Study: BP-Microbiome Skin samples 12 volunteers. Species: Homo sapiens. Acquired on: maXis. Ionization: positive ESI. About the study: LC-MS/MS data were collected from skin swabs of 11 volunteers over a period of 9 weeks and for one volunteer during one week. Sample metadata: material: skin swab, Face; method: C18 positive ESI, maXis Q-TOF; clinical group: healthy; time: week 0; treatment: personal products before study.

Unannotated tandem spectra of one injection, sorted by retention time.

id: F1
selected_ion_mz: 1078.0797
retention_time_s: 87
x: [157.0840,158.0845,229.0588,487.7818,516.7280,525.2493,541.5196,565.9788,584.8762,624.7341,656.8263,789.9777,790.9390,807.9470,828.6572,870.8226,880.0334,906.8306,944.0017,969.6367,1033.9253,1058.9398]
I: [999,203,203,276,184,124,281,161,170,203,267,147,147,152,198,157,184,216,166,189,170,221]

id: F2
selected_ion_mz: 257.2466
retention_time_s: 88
x: [85.1069,89.0580,94.0737,103.0874,117.0862,131.1027,157.1214,159.9699,167.0308,187.1652,194.9908,199.0226,209.1862,216.9421,238.0018,240.9519]
I: [784,815,969,769,922,815,707,830,661,845,661,999,676,200,569,922]

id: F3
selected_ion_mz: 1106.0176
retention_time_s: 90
x: [130.0623,137.0270,157.0841,158.1323,177.0554,183.0984,185.0770,311.7008,313.2083,388.4271,425.0166,734.0529,841.7213,860.7505,922.0153,930.8310,944.0015,944.9804,977.9494,1006.9946,1012.1993,1029.9088]
I: [254,215,384,231,282,813,265,327,333,254,226,231,231,406,502,282,999,248,248,277,282,293]

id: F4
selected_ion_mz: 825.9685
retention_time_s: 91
x: [199.0030,228.9114,239.0918,245.8864,299.9257,336.9093,368.9091,380.8015,404.9483,448.9460,462.7737,498.6866,561.9285,582.9365,617.9901,622.0192,625.3305,672.9366,676.7943,727.3412,810.5710,825.9665]
I: [377,430,423,338,338,377,307,292,369,346,392,361,392,384,353,392,361,307,284,307,346,999]

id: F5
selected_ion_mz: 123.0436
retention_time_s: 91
x: [79.0162,81.9494,82.0250,88.0236,88.1057,89.0242,90.8624,91.0287,93.0910,95.0926,99.0249,100.0309,106.9929,109.0342,110.1392,111.0381,123.0409]
I: [951,325,476,999,214,523,182,500,119,198,619,373,666,380,119,484,872]

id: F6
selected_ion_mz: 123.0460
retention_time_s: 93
x: [79.0159,88.0218,91.0273,92.8667,95.0460,97.0272,100.0583,102.0345,104.9710,109.0385,120.9704,123.0498]
I: [872,999,788,563,872,746,281,774,816,746,859,520]

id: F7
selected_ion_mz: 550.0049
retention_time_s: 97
x: [115.9531,129.1027,164.9230,170.8287,229.9199,230.2305,256.8632,371.4369,387.8510,410.7330,433.3433,436.8554,469.0121,489.3370,493.2320,504.0900,526.0009,526.9041,526.9957,527.5020,529.6460,548.2988]
I: [364,279,372,519,387,209,302,302,372,240,380,240,356,194,395,403,410,256,999,480,201,333]

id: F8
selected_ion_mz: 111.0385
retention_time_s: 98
x: [79.0140,87.0044,87.0897,88.0216,91.9113,96.0096,97.0304,99.0143,99.8514,100.0336,106.0347]
I: [50,455,117,799,67,250,466,999,416,355,300]

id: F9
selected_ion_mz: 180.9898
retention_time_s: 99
x: [95.0847,95.9746,96.9704,97.9643,113.9636,116.9635,118.9389,121.9693,123.0761,131.9689,139.9660,140.9594,141.8742,141.9562,143.9608,143.9942,157.9730,158.9856,159.9671,163.0417,166.0404,177.9810]
I: [274,291,198,505,329,329,187,269,302,357,307,362,220,439,220,230,236,230,999,263,285,296]

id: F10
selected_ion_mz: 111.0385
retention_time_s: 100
x: [79.0175,87.0041,88.0220,90.0040,96.0097,96.9567,97.0291,99.0152,111.0401]
I: [347,535,999,370,341,452,359,881,517]

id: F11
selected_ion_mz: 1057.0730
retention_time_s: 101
x: [135.0260,136.0709,154.0836,245.0390,245.9329,260.8900,322.8360,405.3120,437.1171,519.7687,660.1619,660.7034,765.1277,854.6191,922.0082,943.5673,943.9819,944.9948,945.9930,962.8077,963.6777,977.9731]
I: [150,514,238,209,271,209,247,291,155,223,179,175,213,184,145,184,999,344,281,199,209,150]

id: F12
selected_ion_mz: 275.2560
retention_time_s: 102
x: [84.9621,203.1297,208.8988,211.9989,214.9615,224.9853,229.0828,251.9961,257.0768,257.2473,257.2791]
I: [530,321,443,469,426,513,478,191,287,999,460]

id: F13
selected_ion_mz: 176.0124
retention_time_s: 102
x: [116.0688,128.9447,136.0699,138.9652,152.0180,156.9944,157.9723,158.0016,158.9597,159.9710,176.0112]
I: [335,265,76,335,194,346,232,999,432,243,891]

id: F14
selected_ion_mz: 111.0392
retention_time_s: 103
x: [82.9259,87.0026,88.0244,97.0273,98.8608,99.0122,106.1085,108.9594]
I: [506,847,923,999,164,898,76,569]

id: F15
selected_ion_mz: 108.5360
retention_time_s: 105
x: [96.0090,97.8770,97.9380,98.0127]
I: [999,347,311,353]

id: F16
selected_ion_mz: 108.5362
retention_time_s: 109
x: [77.9978,87.0045,90.9476,91.0159,98.0186]
I: [407,999,340,44,481]

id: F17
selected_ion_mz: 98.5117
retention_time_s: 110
x: [87.0063,87.0638,88.0207,88.1150]
I: [805,347,999,652]

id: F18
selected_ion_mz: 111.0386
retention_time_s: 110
x: [82.9385,87.0041,88.0254,96.0077,99.0118,100.0980,100.1238,105.0138,109.1151]
I: [614,999,828,942,671,628,328,985,257]

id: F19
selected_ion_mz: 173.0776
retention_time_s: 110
x: [88.0142,90.9059,99.0427,118.9607,122.0199,126.9569,129.0079,139.9982,149.9369,154.9709,155.1268,161.0301,163.0570,173.0787]
I: [405,577,465,413,482,568,508,431,284,413,482,542,431,999]

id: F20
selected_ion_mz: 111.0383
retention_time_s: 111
x: [74.9728,79.0175,87.0024,88.0230,91.0254,97.0281,99.0092,100.0272,101.0509,102.0024]
I: [272,431,536,839,583,999,719,576,471,424]

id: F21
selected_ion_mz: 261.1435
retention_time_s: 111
x: [86.0946,132.0987,133.1069,200.0222,219.9478,221.0665,237.8821,243.1384,243.2811,244.1189,258.9160,261.1397]
I: [325,999,312,306,256,206,337,368,37,312,206,712]

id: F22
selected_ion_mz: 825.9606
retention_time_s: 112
x: [239.9439,261.8993,321.9974,413.9302,429.9114,451.9668,463.0687,480.8390,584.9145,585.9582,586.1218,643.6668,690.5681,693.9659,695.9330,704.6868,736.0468,756.8859,763.0291,765.7992,775.1852,825.9605]
I: [385,474,348,326,385,303,274,422,237,207,370,303,333,318,222,274,281,215,377,296,355,999]

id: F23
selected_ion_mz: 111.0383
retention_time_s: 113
x: [87.0045,87.0230,89.0224,95.0150]
I: [438,766,999,890]

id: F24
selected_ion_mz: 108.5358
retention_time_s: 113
x: [87.0031,88.0217,89.9608,96.0089,98.0177]
I: [999,821,807,780,876]

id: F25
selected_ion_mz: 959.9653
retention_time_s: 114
x: [132.1154,177.0634,255.1143,278.9354,421.4507,430.9842,467.8210,480.9921,507.4840,710.9017,718.3948,787.7115,813.8235,829.1271,832.8347,867.7639,878.3719,892.5093,896.0286,948.1664,957.9796,959.9628]
I: [96,115,110,139,122,79,156,98,113,89,257,84,82,135,94,101,118,122,106,86,82,999]

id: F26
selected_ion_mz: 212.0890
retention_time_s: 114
x: [95.0849,125.0359,130.0885,139.1247,149.9589,153.0198,169.9493,172.9531,176.9312,183.0894,188.9319,194.9438,196.1252,212.0857]
I: [349,412,337,174,436,232,192,285,139,395,412,122,238,999]

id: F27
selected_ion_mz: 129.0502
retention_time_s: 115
x: [88.0740,96.0118,104.8998,113.9965,119.0346,129.0520]
I: [673,999,543,739,586,576]

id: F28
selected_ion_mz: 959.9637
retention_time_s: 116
x: [323.9948,355.9179,420.4473,424.7423,451.1308,500.8288,516.9679,585.9587,601.9558,616.7407,635.2223,647.1116,706.9425,729.7240,783.1208,794.9420,810.7356,825.9874,855.1552,857.7440,958.0348,959.9617]
I: [417,294,315,274,280,397,226,253,322,267,390,294,233,404,315,287,219,267,267,233,390,999]

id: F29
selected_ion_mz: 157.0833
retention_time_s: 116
x: [86.0651,95.9708,112.0712,116.9766,126.0627,138.0575,139.9818,157.0853]
I: [387,430,350,408,416,314,503,999]

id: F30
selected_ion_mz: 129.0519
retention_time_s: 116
x: [106.0492,117.0067,129.0536]
I: [828,743,999]
